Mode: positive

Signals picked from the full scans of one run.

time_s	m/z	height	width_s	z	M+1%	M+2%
928	103.961	2.0e1	12	-	-	-
928	506.470	1.4e1	3	-	-	-
928	575.536	1.3e1	4	-	-	-
928	136.022	8.3e0	7	-	-	-
929	109.519	1.7e1	4	-	-	-
929	716.214	7.1e0	5	-	-	-
929	659.606	6.1e0	5	-	-	-
929	662.666	2.7e1	7	-	-	-
929	634.630	2.6e1	6	-	-	-
929	117.963	1.5e1	8	-	-	-
929	674.664	1.2e1	5	-	-	-
930	552.546	3.6e1	9	-	-	-
930	507.264	2.5e1	4	-	-	-
930	616.570	2.1e1	6	-	-	-
930	113.521	1.5e1	5	-	-	-
930	633.615	1.5e1	14	-	-	-
930	102.508	1.2e1	14	-	-	-
930	518.463	1.2e1	4	-	-	-
930	207.020	1.2e1	6	-	-	-
930	185.984	1.0e1	6	-	-	-
930	702.686	1.0e1	7	-	-	-
930	594.592	2.9e1	12	1	52	-
930	494.478	2.1e1	4	-	-	-
930	498.501	1.7e1	6	-	-	-
930	674.645	1.3e1	6	-	-	-
930	561.531	1.2e1	6	-	-	-
931	596.609	3.0e1	4	-	-	-
931	574.543	2.2e1	5	-	-	-
931	113.963	1.9e1	6	-	-	-
931	591.562	1.8e1	6	-	-	-
931	484.500	1.1e1	5	-	-	-
931	517.470	1.0e1	4	-	-	-
931	618.611	2.4e1	8	-	-	-
931	256.916	1.5e1	5	-	-	-
931	549.522	1.4e1	4	-	-	-
931	558.505	1.1e1	4	-	-	-
931	492.451	1.1e1	6	-	-	-
932	241.885	2.4e1	6	-	-	-
932	317.285	1.5e1	4	-	-	-
932	663.678	1.1e1	5	-	-	-
932	534.511	2.7e1	7	-	-	-
932	520.490	2.4e1	11	-	-	-
932	494.816	1.8e1	6	-	-	-
933	186.980	4.7e1	13	-	-	-
933	286.904	2.5e1	11	-	-	-
933	523.508	1.1e1	7	-	-	-
933	470.478	1.0e1	5	-	-	-
933	552.553	3.3e1	2	-	-	-
933	658.618	1.7e1	5	-	-	-
933	101.966	8.1e0	5	-	-	-
933	493.445	7.7e0	5	-	-	-
934	716.175	1.1e1	4	-	-	-
935	384.348	4.6e1	3	-	-	-
935	550.542	3.9e1	3	-	-	-
935	606.597	2.8e1	5	-	-	-
935	664.665	2.2e1	5	-	-	-
935	100.954	1.6e1	4	-	-	-
935	513.524	9.1e0	4	-	-	-
935	629.610	8.1e0	4	-	-	-
935	284.913	3.9e1	7	-	-	-
935	594.603	3.0e1	4	-	-	-
935	582.599	2.0e1	9	-	-	-
935	182.189	1.5e1	4	-	-	-
936	564.551	3.9e1	10	1	44	-
936	145.955	3.0e1	5	-	-	-
936	568.584	2.8e1	4	-	-	-
936	927.253	2.0e1	4	-	-	-
936	532.484	1.4e1	6	-	-	-
936	615.539	1.1e1	4	-	-	-
936	715.173	1.1e1	6	-	-	-
936	157.089	8.1e0	8	-	-	-
936	536.517	3.8e1	6	-	-	-
936	576.550	3.6e1	5	-	-	-
936	145.963	3.5e1	6	-	-	-
936	215.122	4.1e0	4	-	-	-
937	536.527	3.8e1	7	-	-	-
937	578.564	3.6e1	11	-	-	-
937	592.583	3.1e1	3	-	-	-
937	551.530	2.7e1	5	-	-	-
937	616.574	2.6e1	2	-	-	-
937	622.626	2.3e1	3	-	-	-
937	102.129	1.9e1	7	-	-	-
937	256.918	1.4e1	5	-	-	-
937	136.020	1.3e1	10	-	-	-
937	676.668	1.9e1	4	-	-	-
937	224.984	1.5e1	4	-	-	-
937	137.965	1.4e1	5	-	-	-
937	547.511	1.1e1	4	-	-	-
938	522.507	2.8e1	7	-	-	-
938	526.528	2.5e1	10	-	-	-
938	626.646	1.7e1	2	-	-	-
938	555.565	1.6e1	4	-	-	-
938	630.589	2.0e1	4	-	-	-
938	103.959	2.0e1	9	-	-	-
938	678.690	1.8e1	6	-	-	-
938	674.669	1.7e1	8	-	-	-
938	117.963	1.6e1	8	-	-	-
938	109.519	1.1e1	9	-	-	-
938	659.651	1.0e1	4	-	-	-
938	124.960	7.1e0	3	-	-	-
939	560.525	2.1e1	3	-	-	-
939	576.541	3.1e1	4	-	-	-
939	579.579	2.4e1	9	-	-	-
939	509.497	1.8e1	6	-	-	-
940	573.499	1.2e1	6	-	-	-
941	102.125	1.6e1	5	-	-	-
941	538.538	3.7e1	8	-	-	-
941	138.979	3.3e1	11	-	-	-
941	145.957	3.1e1	4	-	-	-
941	512.522	2.7e1	7	-	-	-
941	510.499	2.4e1	4	-	-	-
941	546.505	2.0e1	9	-	-	-
941	670.617	1.4e1	4	-	-	-
941	673.659	7.1e0	3	-	-	-
942	554.565	3.5e1	13	-	-	-
942	540.557	3.1e1	5	-	-	-
942	638.658	2.8e1	4	-	-	-
942	634.630	2.8e1	5	-	-	-
942	286.912	2.3e1	8	-	-	-
942	526.436	7.7e0	6	-	-	-
942	712.693	5.1e0	4	-	-	-
942	608.620	2.7e1	8	-	-	-
942	630.605	2.2e1	8	-	-	-
942	508.483	1.7e1	4	-	-	-
942	651.650	1.7e1	4	-	-	-
942	113.519	6.1e0	3	-	-	-
943	526.540	2.7e1	6	-	-	-
943	658.620	2.1e1	3	-	-	-
943	583.597	1.1e1	5	-	-	-
943	236.173	8.3e0	4	-	-	-
943	578.573	3.8e1	5	-	-	-
943	758.490	3.4e1	4	-	-	-
943	453.782	2.5e1	7	-	-	-
943	140.966	2.4e1	5	-	-	-
943	574.527	2.2e1	9	-	-	-
944	841.521	4.5e1	3	1	60	-
944	620.618	3.2e1	11	-	-	-
944	101.009	2.9e1	22	-	-	-
944	662.657	2.6e1	8	-	-	-
944	549.512	1.7e1	8	-	-	-
944	506.479	1.5e1	3	-	-	-
944	774.518	6.1e0	3	-	-	-
944	124.959	6.1e0	4	-	-	-
944	576.546	4.1e1	3	-	-	-
944	580.587	3.8e1	4	-	-	-
944	524.512	3.5e1	8	-	-	-
944	498.502	2.1e1	10	-	-	-
944	607.621	1.5e1	4	-	-	-
944	586.526	1.5e1	5	-	-	-
944	101.970	1.0e1	4	-	-	-
944	124.088	7.1e0	4	-	-	-
945	145.962	3.6e1	4	-	-	-
945	604.589	3.5e1	8	-	-	-
945	636.659	2.6e1	4	-	-	-
945	510.514	2.6e1	6	-	-	-
945	584.613	2.0e1	4	-	-	-
945	927.263	1.8e1	8	-	-	-
945	518.470	1.7e1	3	-	-	-
945	688.652	1.7e1	4	-	-	-
945	393.309	1.2e1	4	-	-	-
945	562.534	3.5e1	19	1	57	-
945	568.583	3.5e1	8	-	-	-
945	339.348	2.8e1	6	-	-	-
945	660.643	2.6e1	9	-	-	-
945	138.975	2.3e1	10	-	-	-
945	482.469	2.1e1	6	-	-	-
945	656.628	1.6e1	5	-	-	-
946	552.540	4.4e1	7	1	56	-
946	526.524	2.7e1	5	-	-	-
946	146.981	3.4e1	10	-	-	-
946	356.192	2.9e1	3	-	-	-
946	595.583	2.0e1	3	-	-	-
946	642.597	1.1e1	4	-	-	-
946	351.205	1.1e1	5	-	-	-
946	257.261	1.0e1	4	-	-	-
947	649.650	1.4e1	4	-	-	-
947	680.709	1.3e1	4	-	-	-
947	105.959	8.1e0	2	-	-	-
948	554.561	3.7e1	3	-	-	-
948	245.883	3.5e1	9	-	-	-
948	301.147	1.8e1	5	-	-	-
948	140.963	1.7e1	7	-	-	-
948	509.481	1.6e1	3	-	-	-
948	365.109	1.4e1	4	-	-	-
948	663.655	1.2e1	5	-	-	-
948	643.581	1.2e1	5	-	-	-
948	171.157	1.1e1	4	-	-	-
948	533.491	1.1e1	7	-	-	-
949	578.563	4.4e1	8	-	-	-
949	565.558	2.3e1	4	-	-	-
949	482.454	1.9e1	4	-	-	-
949	619.599	1.7e1	5	-	-	-
949	702.681	1.6e1	5	-	-	-
949	524.517	3.4e1	5	-	-	-
949	115.966	2.7e1	4	-	-	-
949	142.994	2.2e1	7	-	-	-
949	494.480	1.9e1	6	3	88	-
949	559.472	8.8e0	6	-	-	-
950	594.601	3.6e1	5	-	-	-
950	540.546	3.2e1	14	-	-	-
950	621.598	2.3e1	3	-	-	-
950	522.493	2.3e1	5	-	-	-
951	596.615	3.0e1	4	-	-	-
951	608.612	2.9e1	5	-	-	-
951	638.652	2.1e1	6	-	-	-
951	589.565	1.7e1	6	-	-	-
951	185.989	9.5e0	6	-	-	-
951	102.505	8.1e0	4	-	-	-
951	109.518	5.1e0	3	-	-	-
951	453.790	2.4e1	4	-	-	-
951	482.491	1.6e1	6	-	-	-
951	171.149	1.2e1	9	-	-	-
951	716.713	1.1e1	7	-	-	-
952	543.461	1.0e1	3	-	-	-
952	568.575	4.6e1	14	-	-	-
952	618.601	3.8e1	7	-	-	-
952	146.982	3.2e1	6	-	-	-
952	453.790	2.4e1	4	-	-	-
952	637.646	1.9e1	8	-	-	-
952	286.909	1.6e1	4	-	-	-
952	109.523	7.1e0	3	-	-	-
953	223.993	4.6e1	25	-	-	-
953	566.572	4.2e1	4	-	-	-
953	648.644	3.5e1	11	-	-	-
953	588.549	2.7e1	15	-	-	-
953	623.633	2.1e1	9	-	-	-
953	542.560	1.7e1	8	-	-	-
954	550.535	4.5e1	4	-	-	-
954	576.554	3.1e1	6	-	-	-
954	512.521	2.6e1	8	-	-	-
954	560.512	2.4e1	5	-	-	-
954	528.545	1.5e1	5	-	-	-
954	580.592	3.9e1	8	-	-	-
954	622.620	3.7e1	14	-	-	-
954	540.553	2.9e1	4	-	-	-
954	380.214	2.5e1	4	-	-	-
954	113.967	1.6e1	13	-	-	-
954	504.439	1.2e1	6	-	-	-
954	675.670	1.1e1	4	-	-	-
955	564.549	4.7e1	30	-	-	-
955	576.543	3.2e1	5	-	-	-
955	662.654	2.8e1	14	-	-	-
955	453.779	2.8e1	4	-	-	-
955	715.198	1.5e1	4	-	-	-
955	341.899	8.1e0	4	-	-	-
955	660.629	2.3e1	5	-	-	-
955	523.511	1.5e1	5	-	-	-
956	536.523	3.3e1	10	-	-	-
956	632.611	2.9e1	6	-	-	-
956	591.560	1.9e1	5	-	-	-
956	157.084	1.2e1	5	-	-	-
956	468.452	1.1e1	6	-	-	-
956	610.616	2.7e1	6	-	-	-
956	597.609	2.1e1	7	-	-	-
956	215.123	1.1e1	4	-	-	-
957	644.609	2.9e1	3	-	-	-
957	522.521	2.6e1	5	-	-	-
957	574.523	2.3e1	5	-	-	-
957	555.559	2.2e1	4	-	-	-
957	623.640	2.0e1	6	-	-	-
957	183.967	9.4e0	5	-	-	-
957	240.887	8.1e0	6	-	-	-
957	113.520	7.2e0	6	-	-	-
957	582.574	2.9e1	7	-	-	-
957	650.654	2.8e1	5	-	-	-
957	630.595	2.2e1	3	-	-	-
957	605.594	2.1e1	5	-	-	-
957	496.488	2.1e1	4	-	-	-
957	528.560	1.4e1	5	-	-	-
957	302.900	8.8e0	4	-	-	-
958	604.584	4.4e1	10	-	-	-
958	538.535	4.1e1	8	-	-	-
958	593.586	2.8e1	18	-	-	-
958	114.016	1.4e1	10	-	-	-
958	547.519	1.4e1	2	-	-	-
958	487.353	1.3e1	4	-	-	-
958	651.677	1.2e1	4	-	-	-
958	580.578	3.6e1	5	-	-	-
958	560.520	2.2e1	4	-	-	-
958	598.611	2.2e1	3	-	-	-
958	927.260	1.8e1	6	-	-	-
958	102.089	1.1e1	4	-	-	-
959	594.588	3.5e1	5	-	-	-
959	554.573	3.1e1	5	-	-	-
959	539.531	2.6e1	5	-	-	-
959	606.597	4.6e1	3	1	51	-
959	186.978	3.0e1	3	-	-	-
959	172.990	8.0e0	9	-	-	-
960	646.626	2.5e1	5	-	-	-
960	410.235	2.1e1	4	-	-	-
960	333.295	1.5e1	6	-	-	-
961	275.273	4.7e1	3	-	-	-
961	562.530	2.7e1	8	-	-	-
961	492.275	2.2e1	5	-	-	-
961	567.553	2.2e1	4	-	-	-
961	561.514	1.8e1	4	-	-	-
961	666.388	1.6e1	2	-	-	-
961	389.264	1.4e1	3	-	-	-
961	313.327	3.3e1	3	-	-	-
961	616.569	2.3e1	6	-	-	-
961	256.152	2.2e1	4	-	-	-
961	532.491	1.8e1	5	-	-	-
961	706.724	8.1e0	4	-	-	-
962	273.170	2.1e1	4	-	-	-
962	535.511	1.4e1	4	-	-	-
962	141.986	3.9e1	4	-	-	-
962	634.633	3.6e1	8	-	-	-
962	590.570	3.4e1	13	-	-	-
962	471.355	2.5e1	5	-	-	-
962	607.592	2.0e1	4	-	-	-
962	676.672	1.9e1	4	-	-	-
962	413.266	1.7e1	6	-	-	-
963	630.586	2.4e1	4	-	-	-
963	149.026	9.1e0	4	-	-	-
963	582.596	3.3e1	17	-	-	-
963	581.586	2.4e1	4	-	-	-
963	664.676	2.2e1	10	-	-	-
963	658.622	1.8e1	4	-	-	-
963	498.502	1.6e1	3	-	-	-
963	140.957	7.9e0	4	-	-	-
963	612.653	7.6e0	5	-	-	-
964	182.191	2.7e1	12	-	-	-
964	522.512	2.1e1	4	-	-	-
964	563.542	1.8e1	5	-	-	-
964	105.958	1.2e1	4	-	-	-
964	492.439	9.1e0	5	-	-	-
964	112.085	8.1e0	4	-	-	-
964	140.996	3.8e1	25	-	-	-
964	114.015	7.1e0	6	-	-	-
965	538.541	3.9e1	8	-	-	-
965	602.577	3.1e1	5	-	-	-
965	142.993	2.1e1	6	-	-	-
965	690.703	1.1e1	5	-	-	-
965	101.508	1.1e1	19	-	-	-
965	582.584	3.8e1	6	-	-	-
965	141.958	3.7e1	9	-	-	-
965	574.538	3.3e1	14	-	-	-
965	650.656	3.3e1	13	-	-	-
965	524.519	3.1e1	9	-	-	-
965	138.978	1.9e1	8	-	-	-
965	551.526	1.5e1	4	-	-	-
965	521.486	1.5e1	5	-	-	-
965	124.086	8.1e0	5	-	-	-
966	548.515	2.7e1	8	-	-	-
966	650.666	2.6e1	5	-	-	-
966	567.578	2.5e1	3	-	-	-
966	569.592	1.8e1	4	-	-	-
966	472.473	8.3e0	5	-	-	-
967	540.552	3.2e1	6	-	-	-
967	273.164	2.3e1	3	-	-	-
967	622.627	2.8e1	5	-	-	-
967	660.656	2.0e1	4	-	-	-
967	241.891	1.4e1	6	-	-	-
967	514.547	1.0e1	3	-	-	-
967	407.335	9.1e0	9	-	-	-
968	588.552	2.3e1	6	-	-	-
968	616.575	2.0e1	2	-	-	-
968	715.202	1.6e1	8	-	-	-
968	927.252	1.2e1	9	-	-	-
968	495.469	9.1e0	7	-	-	-
968	102.076	8.1e0	3	-	-	-
968	100.014	2.5e1	7	-	-	-
968	453.796	1.8e1	4	-	-	-
968	612.536	1.6e1	5	-	-	-
968	702.699	1.3e1	8	-	-	-
968	147.938	5.1e0	4	-	-	-
969	596.606	3.0e1	4	-	-	-
969	652.665	2.2e1	8	-	-	-
969	512.518	2.2e1	6	-	-	-
969	591.559	2.0e1	2	-	-	-
969	658.634	2.0e1	3	-	-	-
969	504.439	9.1e0	3	-	-	-
969	456.440	6.1e0	4	-	-	-
969	606.599	4.3e1	20	1	51	-
969	592.584	4.2e1	9	-	-	-
969	604.581	3.3e1	18	-	-	-
969	536.511	3.1e1	5	-	-	-
969	228.195	2.8e1	4	-	-	-
969	560.507	2.2e1	8	-	-	-
969	637.645	2.0e1	3	-	-	-
969	700.656	1.3e1	4	-	-	-
969	928.277	8.1e0	4	-	-	-
969	124.091	7.0e0	6	-	-	-
970	594.596	4.4e1	7	-	-	-
970	301.292	3.7e1	4	-	-	-
970	576.546	3.5e1	15	-	-	-
970	553.545	2.3e1	4	-	-	-
970	142.989	2.1e1	3	-	-	-
970	635.637	1.6e1	3	-	-	-
970	578.567	4.5e1	36	-	-	-
970	240.231	2.9e1	2	-	-	-
970	508.489	2.8e1	6	-	-	-
970	560.523	2.1e1	4	-	-	-
970	674.662	1.9e1	12	-	-	-
970	583.604	1.5e1	5	-	-	-
970	157.083	1.4e1	8	-	-	-
971	580.581	4.3e1	12	-	-	-
971	691.670	9.4e0	5	-	-	-
971	182.969	4.1e1	11	-	-	-
971	595.612	2.8e1	6	-	-	-
